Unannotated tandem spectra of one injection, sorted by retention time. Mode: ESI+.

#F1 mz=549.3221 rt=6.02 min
strong (>30%): 299.167 300.174 301.177 549.326
medium (5-30%): 102.066 124.079 133.082 144.072 146.089 177.107 302.181 424.247 425.253 426.256

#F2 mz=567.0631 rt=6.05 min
strong (>30%): 102.065 133.082 144.073 177.106
medium (5-30%): 124.078 134.086 137.060 146.090 155.093 166.086 188.097 221.131 251.070 481.249

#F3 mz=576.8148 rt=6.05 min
strong (>30%): 124.077 133.083 144.072 166.087 177.107 188.098 221.131
medium (5-30%): 102.065 146.088 168.100 233.062 329.175 393.192 422.228

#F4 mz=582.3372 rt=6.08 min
strong (>30%): 102.067 124.079 133.084 144.074 177.108
medium (5-30%): 146.090 155.095 166.087 175.078 221.133 329.176 422.239 423.240 525.276

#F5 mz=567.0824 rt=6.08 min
strong (>30%): 102.066 124.078 133.084 177.108
medium (5-30%): 111.075 131.067 142.091 144.077 146.089 178.108 188.100 221.135 265.160 331.176

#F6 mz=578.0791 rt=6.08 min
strong (>30%): 102.065 124.078 133.084 177.109
medium (5-30%): 131.068 144.075 155.094 168.100 175.093 221.129 329.182 422.234 423.245 547.318

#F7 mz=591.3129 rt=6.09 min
strong (>30%): 299.137 464.215 466.229 467.233
medium (5-30%): 102.067 124.080 133.085 144.076 177.111 297.121 300.141 465.219 589.297 591.311

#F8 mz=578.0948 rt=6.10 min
strong (>30%): 102.067 124.079 133.085 177.111 422.239
medium (5-30%): 134.089 144.075 146.091 155.100 168.103 221.139 423.242 436.180 455.278

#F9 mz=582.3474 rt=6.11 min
strong (>30%): 102.067 133.086 144.076 146.095 174.068 177.112 180.100 300.178 423.245 424.258 549.339
medium (5-30%): 329.185 393.209 425.259

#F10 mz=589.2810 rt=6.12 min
strong (>30%): 299.127 464.201 465.207 466.216
medium (5-30%): 102.065 133.081 177.106 297.110 346.180 348.193 406.198 421.220 467.217 589.282

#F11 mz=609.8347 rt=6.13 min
strong (>30%): 102.066 133.081 146.090 166.082 177.106 180.095
medium (5-30%): 124.077 139.048 144.071 155.093 190.113 221.130 283.160 569.287

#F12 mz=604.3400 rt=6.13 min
strong (>30%): 124.076 133.081 146.088 168.102 177.105
medium (5-30%): 102.065 131.068 134.086 144.072 166.086 232.120 284.162 299.126 437.221

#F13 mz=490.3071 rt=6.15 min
strong (>30%): 273.195 430.291 490.306
medium (5-30%): 161.081 161.117 178.106 255.186 274.198 383.257 384.261 412.282 413.282 431.296 472.299

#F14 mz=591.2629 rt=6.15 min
strong (>30%): 299.110 464.177 465.181 466.191 467.192
medium (5-30%): 124.070 133.074 177.095 300.113 346.162 348.177 468.199 589.248 591.262

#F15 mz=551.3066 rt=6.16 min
strong (>30%): 300.154 301.162 426.235 427.239 551.307
medium (5-30%): 180.087 299.147 302.167 424.221 425.226 549.296
weak (<5%): 126.079 150.076 166.073

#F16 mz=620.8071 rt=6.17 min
strong (>30%): 102.059 124.071 133.074 146.081 177.096
medium (5-30%): 134.079 142.078 144.062 155.085 166.076 175.077 178.095 199.108 221.120

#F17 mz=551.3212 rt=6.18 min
strong (>30%): 300.163 301.169 426.245 427.248 551.323
medium (5-30%): 166.078 177.099 299.155 302.170 425.237 428.254 549.304
weak (<5%): 133.077 424.229

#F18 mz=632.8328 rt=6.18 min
strong (>30%): 102.062 133.077 146.083 177.100
medium (5-30%): 124.073 131.064 144.068 155.089 166.079 188.092 199.107 210.101 221.126 265.145

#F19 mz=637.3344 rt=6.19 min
strong (>30%): 124.074 133.078 144.068 146.083 177.099
medium (5-30%): 102.062 134.082 137.055 155.090 166.078 168.093 188.088 210.098 221.127

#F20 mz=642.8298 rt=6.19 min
strong (>30%): 102.061 124.073 133.078 177.100
medium (5-30%): 146.085 155.089 166.077 168.095 178.103 188.090 210.100 221.121 232.113 291.150

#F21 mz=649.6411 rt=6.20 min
strong (>30%): 124.083 133.089 144.079 166.093 177.114
medium (5-30%): 102.070 146.097 177.058 188.107 190.125 196.087 210.119 221.142 437.242

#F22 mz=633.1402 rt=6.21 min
strong (>30%): 102.070 124.084 133.088 177.113
medium (5-30%): 117.092 131.069 144.077 146.095 155.102 166.092 168.105 188.106 221.142 254.146

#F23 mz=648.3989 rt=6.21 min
strong (>30%): 102.069 133.088 144.079 146.096 166.091 177.056 177.114
medium (5-30%): 124.082 188.102 210.117 221.142 232.130 305.163 507.277

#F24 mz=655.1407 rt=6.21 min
strong (>30%): 102.070 124.084 133.088 177.115
medium (5-30%): 144.077 146.095 155.101 166.092 168.109 178.119 188.106 199.130 221.140 393.214

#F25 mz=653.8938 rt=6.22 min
strong (>30%): 102.070 124.083 133.088 144.079 146.097 177.114
medium (5-30%): 155.101 166.092 168.109 175.097 177.060 188.106 221.139 331.170

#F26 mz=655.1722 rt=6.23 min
strong (>30%): 102.073 124.086 133.092 177.120
medium (5-30%): 131.075 144.084 146.099 155.105 166.097 168.111 175.102 188.112 199.131 221.147

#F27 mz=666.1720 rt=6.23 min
strong (>30%): 102.073 124.087 133.092 177.120
medium (5-30%): 117.099 144.083 146.101 155.106 166.096 168.116 188.110 190.127 212.144 221.148

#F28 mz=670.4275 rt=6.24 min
strong (>30%): 102.074 124.087 133.092 144.083 146.100 166.097 177.120
medium (5-30%): 134.095 155.105 168.114 177.064 188.112 199.133 221.147

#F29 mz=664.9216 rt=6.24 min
strong (>30%): 102.073 124.087 133.092 146.101 177.120
medium (5-30%): 134.095 144.084 155.105 166.099 168.113 175.104 188.111 210.128 221.149

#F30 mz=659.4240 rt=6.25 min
strong (>30%): 102.073 124.086 133.093 146.101 177.119
medium (5-30%): 122.070 131.076 144.084 155.107 166.095 174.086 188.113 221.147 254.165

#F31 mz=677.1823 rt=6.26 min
strong (>30%): 102.073 124.086 133.092 177.119
medium (5-30%): 117.097 134.096 144.083 146.100 155.106 166.097 168.111 188.110 210.124 221.147

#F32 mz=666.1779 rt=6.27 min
strong (>30%): 102.073 124.088 133.092 146.099 177.119
medium (5-30%): 131.075 134.097 144.083 155.104 166.095 168.113 210.124 221.145 525.317

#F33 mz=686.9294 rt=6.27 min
strong (>30%): 102.073 133.091 177.119
medium (5-30%): 124.086 134.098 144.083 146.101 155.105 166.097 175.100 188.109 199.135 221.147 232.139

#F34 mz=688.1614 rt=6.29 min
strong (>30%): 102.068 124.081 133.086 146.092 177.111
medium (5-30%): 117.091 131.071 134.088 144.077 155.098 168.104 178.113 199.127 221.135

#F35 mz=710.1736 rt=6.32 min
strong (>30%): 102.069 124.080 133.086 146.094 177.112
medium (5-30%): 144.076 155.099 166.089 168.107 175.094 188.101 199.127 210.115 221.139

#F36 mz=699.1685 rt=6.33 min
strong (>30%): 102.068 124.080 133.086 146.093 177.111
medium (5-30%): 131.069 134.088 144.076 155.097 166.088 168.108 199.120 210.113 419.223

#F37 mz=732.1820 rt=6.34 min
strong (>30%): 102.068 124.080 133.086 177.111
medium (5-30%): 134.090 144.076 146.093 155.098 166.089 168.105 178.115 188.102 221.136 232.129

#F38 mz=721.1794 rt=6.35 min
strong (>30%): 102.068 124.080 133.085 146.094 177.111
medium (5-30%): 144.077 155.098 166.090 168.108 188.102 190.119 199.123 210.117 221.137

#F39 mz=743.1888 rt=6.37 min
strong (>30%): 102.067 124.079 133.085 177.111
medium (5-30%): 117.091 144.076 146.092 155.098 166.088 168.105 175.092 188.100 221.135 232.126

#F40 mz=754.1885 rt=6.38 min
strong (>30%): 102.068 124.080 133.085 177.111
medium (5-30%): 111.070 113.060 144.075 146.093 155.098 166.088 168.105 175.092 188.102 221.137

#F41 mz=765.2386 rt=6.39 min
strong (>30%): 124.086 133.092 146.100 177.119
medium (5-30%): 102.073 117.096 134.095 144.083 155.105 166.096 168.113 175.103 188.110 221.147

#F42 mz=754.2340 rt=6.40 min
strong (>30%): 102.073 124.086 133.091 146.099 177.119
medium (5-30%): 117.096 134.095 144.083 155.105 166.096 168.114 175.102 188.112 221.145

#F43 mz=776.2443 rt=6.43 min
strong (>30%): 102.073 124.085 133.091 146.100 177.119
medium (5-30%): 117.097 134.095 144.081 155.105 166.096 168.113 188.111 199.133 221.146

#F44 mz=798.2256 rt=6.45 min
strong (>30%): 124.081 133.085 146.093 177.111
medium (5-30%): 102.068 117.092 144.076 155.098 166.089 168.107 188.102 199.123 210.114 221.137

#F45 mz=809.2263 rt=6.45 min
strong (>30%): 102.068 124.080 133.086 146.094 177.111
medium (5-30%): 131.071 144.076 155.098 166.089 168.105 175.094 188.101 199.125 221.137

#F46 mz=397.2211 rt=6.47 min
strong (>30%): 93.064 107.043 130.150 133.085 187.005 202.115 229.151 306.097 314.074 321.185 331.159 334.168 345.162 391.240

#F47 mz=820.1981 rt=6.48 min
strong (>30%): 102.063 124.074 133.079 146.086 177.103
medium (5-30%): 117.086 134.083 144.070 155.091 166.080 168.097 188.092 199.114 221.127

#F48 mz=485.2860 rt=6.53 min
strong (>30%): 102.066 124.080 133.085 137.063 139.048 177.107 410.294 428.307
medium (5-30%): 155.098 161.130 175.068 179.106 271.200 277.097

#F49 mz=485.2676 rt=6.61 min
strong (>30%): 102.063 131.053 133.079 138.025 139.043 144.069 152.049 161.052 177.102 196.077 240.098
medium (5-30%): 137.054 146.085 262.112

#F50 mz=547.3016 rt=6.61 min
strong (>30%): 102.063 124.075 133.079 146.086 177.102
medium (5-30%): 134.083 137.055 138.025 144.069 152.051 155.090 166.081 168.098 221.126

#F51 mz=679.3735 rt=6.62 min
strong (>30%): 124.075 133.078 144.070 166.080 177.101 233.054
medium (5-30%): 102.063 138.024 146.085 155.091 188.094 210.103 240.094 277.081

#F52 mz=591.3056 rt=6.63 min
strong (>30%): 102.060 124.070 133.074 144.063 146.080 177.095
medium (5-30%): 137.051 155.086 166.074 174.057 188.085 221.117 393.173 481.215

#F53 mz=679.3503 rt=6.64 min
strong (>30%): 133.074 144.065 166.076 177.096 188.086
medium (5-30%): 102.059 124.070 131.050 146.080 168.093 210.097 221.119 232.107 254.121

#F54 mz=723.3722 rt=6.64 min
strong (>30%): 102.059 124.070 133.075 144.064 146.081 168.092 177.095 188.086
medium (5-30%): 143.053 155.087 166.075 210.096 221.119 232.108

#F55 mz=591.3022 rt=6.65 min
strong (>30%): 102.059 124.070 133.074 177.095
medium (5-30%): 137.049 144.064 146.081 155.084 166.074 168.091 196.067 210.097 221.118 232.108

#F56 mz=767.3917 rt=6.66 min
strong (>30%): 102.059 124.069 133.074 144.064 146.078 166.074 177.096
medium (5-30%): 155.087 188.085 199.108 210.097 221.118 254.115 276.125

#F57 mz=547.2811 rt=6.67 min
strong (>30%): 102.059 124.070 133.074 177.095
medium (5-30%): 144.064 146.080 152.045 155.085 166.075 174.058 188.083 196.068 437.191 481.215

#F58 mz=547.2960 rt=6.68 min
strong (>30%): 102.062 124.074 133.078 146.085 177.100
medium (5-30%): 131.057 144.068 155.091 168.096 188.091 190.110 221.123 233.054 251.060

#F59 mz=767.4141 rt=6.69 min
strong (>30%): 102.061 124.073 133.077 144.067 166.079 177.100 221.125
medium (5-30%): 146.085 155.088 168.096 188.092 190.104 232.112 368.166

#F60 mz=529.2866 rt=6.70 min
strong (>30%): 102.062 133.078 144.069 177.100
medium (5-30%): 124.073 131.054 137.052 146.086 152.051 155.090 166.078 174.061 178.105 221.123

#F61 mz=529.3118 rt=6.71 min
strong (>30%): 102.068 124.078 133.084 146.093 177.109
medium (5-30%): 137.058 138.031 144.076 152.057 166.087 174.067 190.116 251.078 525.274

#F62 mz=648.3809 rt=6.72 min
strong (>30%): 102.067 124.078 133.084 144.074 177.108
medium (5-30%): 146.091 155.095 166.086 190.118 221.135 232.123 233.064 251.076 613.338

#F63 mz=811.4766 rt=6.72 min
strong (>30%): 124.077 133.084 177.110
medium (5-30%): 102.067 117.090 131.072 144.075 146.091 164.098 166.086 168.104 178.116 188.100 221.137

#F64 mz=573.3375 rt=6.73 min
strong (>30%): 102.067 124.079 133.084 177.110
medium (5-30%): 144.076 146.091 155.095 166.088 175.088 196.083 221.134 232.119 262.122 393.200

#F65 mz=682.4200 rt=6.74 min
strong (>30%): 102.070 124.084 133.089 146.096 166.094 177.115
medium (5-30%): 144.080 155.101 168.109 188.104 210.121 221.143 235.797 481.272

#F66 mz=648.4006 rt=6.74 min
strong (>30%): 102.069 124.082 133.089 144.079 146.097 177.116 188.107 221.140
medium (5-30%): 166.093 199.095 210.120 232.137 265.172 437.240

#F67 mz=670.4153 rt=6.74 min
strong (>30%): 102.069 133.089 146.097 177.116
medium (5-30%): 124.084 134.092 144.080 155.101 166.095 168.109 178.118 188.107 221.142 265.165

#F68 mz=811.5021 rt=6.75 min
strong (>30%): 102.070 124.083 133.089 144.082 146.096 155.100 166.091 177.115 210.122
medium (5-30%): 117.094 168.109 174.080 182.058 188.111

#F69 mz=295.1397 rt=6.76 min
strong (>30%): 107.053 121.069
medium (5-30%): 103.059 108.055 122.072 145.068 147.084 148.087 149.063 171.085 173.064 187.080 188.087
weak (<5%): 133.069

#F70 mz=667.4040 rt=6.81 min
strong (>30%): 102.069 124.083 133.088 144.079 146.096 166.091 177.115
medium (5-30%): 134.091 155.102 164.098 168.112 188.106 192.102 221.144

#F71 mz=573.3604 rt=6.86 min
strong (>30%): 102.070 124.084 133.088 146.097 149.092 174.071 177.115
medium (5-30%): 166.094 233.073 254.141 262.126 277.097 287.152 325.161

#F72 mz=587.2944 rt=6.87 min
strong (>30%): 102.068 124.084 177.112 299.142 587.292
medium (5-30%): 111.074 133.087 146.097 163.032 166.089 182.058 199.098 269.124 375.203

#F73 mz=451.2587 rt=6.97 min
strong (>30%): 451.261
medium (5-30%): 126.094 135.111 140.937 144.081 145.099 168.095 171.113 203.178 215.172 292.123 309.250 349.235 391.245

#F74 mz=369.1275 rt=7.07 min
strong (>30%): 145.026 177.053
medium (5-30%): 132.009 137.061 146.034 161.056 177.008 177.089 189.125 225.087 254.095 285.108 310.179 325.193

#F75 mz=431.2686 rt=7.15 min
strong (>30%): 431.266
medium (5-30%): 136.064 145.099 148.034 149.130 159.113 185.133 186.821 198.015 252.058 312.122 317.174 337.024 393.105

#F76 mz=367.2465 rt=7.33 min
strong (>30%): 145.032 177.056
medium (5-30%): 117.034 136.053 146.035 161.059 178.057 209.140 252.263 253.086 285.111 310.183 337.210 350.290

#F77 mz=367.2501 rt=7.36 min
strong (>30%): 145.030 177.056
medium (5-30%): 117.035 146.031 149.061 161.065 178.059 225.084 253.093 264.180 266.036 285.119 310.191 350.285

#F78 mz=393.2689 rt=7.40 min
strong (>30%): 147.119 201.167 215.182 216.188 309.263 327.274 328.277 355.270 393.268
medium (5-30%): 133.105 145.104 149.135 225.166 373.279

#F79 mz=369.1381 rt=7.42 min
strong (>30%): 145.030 161.064 177.058
medium (5-30%): 105.075 117.037 132.014 145.102 146.037 149.063 151.074 241.087 253.092 285.118 286.124

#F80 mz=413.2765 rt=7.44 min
strong (>30%): 413.277
medium (5-30%): 91.909 105.072 131.088 137.131 145.105 164.923 177.055 225.121 239.096 271.211 287.148 388.296 411.271

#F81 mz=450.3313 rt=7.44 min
strong (>30%): 133.105 135.120 161.135 177.131 187.154 203.146 211.153 225.165 229.166 239.183 321.266 339.276 414.311 415.313

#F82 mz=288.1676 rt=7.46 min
strong (>30%): 135.048 138.096
medium (5-30%): 117.033 129.072 131.024 136.049 138.993 156.075 161.133 165.067 166.128 217.129 284.827 288.166

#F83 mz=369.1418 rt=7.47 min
strong (>30%): 145.032 149.064 177.059
medium (5-30%): 117.036 117.075 137.060 146.039 161.063 173.071 175.078 178.059 219.069 253.094 285.119

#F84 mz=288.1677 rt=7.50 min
strong (>30%): 135.048 138.095
medium (5-30%): 103.058 124.988 128.991 131.001 136.061 137.128 157.083 191.112 196.107 211.040 213.089 245.196

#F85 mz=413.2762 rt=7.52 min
strong (>30%): 119.089 413.277
medium (5-30%): 121.112 133.105 135.084 147.116 162.115 193.184 201.138 201.162 257.712 271.215 294.250 386.134

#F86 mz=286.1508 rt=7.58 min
strong (>30%): 135.049 143.053 201.060
medium (5-30%): 115.058 136.055 151.103 159.047 171.048 172.051 173.064 202.064 286.152
weak (<5%): 122.099 144.056

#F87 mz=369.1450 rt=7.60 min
strong (>30%): 145.033 177.061 253.092 285.118
medium (5-30%): 117.039 134.038 146.038 149.063 151.082 161.065 175.081 178.062 225.103 308.131

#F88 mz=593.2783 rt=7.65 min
strong (>30%): 308.134
medium (5-30%): 309.136 326.145
weak (<5%): 133.087 180.107 310.144 327.145

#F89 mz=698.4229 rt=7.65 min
strong (>30%): 413.277
medium (5-30%): 133.090 137.062 143.049 146.101 173.097 177.116 191.777 286.157 308.133 405.263 414.283 415.278 416.301

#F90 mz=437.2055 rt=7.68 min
strong (>30%): 437.208
medium (5-30%): 91.065 110.077 123.124 157.107 199.153 203.153 204.112 211.149 234.128 281.070 307.072 354.123 379.294

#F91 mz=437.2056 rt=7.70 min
strong (>30%): 437.205
medium (5-30%): 128.067 200.992 275.169 303.129
weak (<5%): 110.073 135.114 159.125 170.975 294.128 320.156 331.228 379.034 381.329

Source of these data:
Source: Homo sapiens
Mass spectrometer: maXis
Study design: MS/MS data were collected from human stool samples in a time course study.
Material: stool
Method: maXis instrument, MS/MS
Dataset: Human Stool Study from Human Stool
Keywords: Human, Time Course, Stool
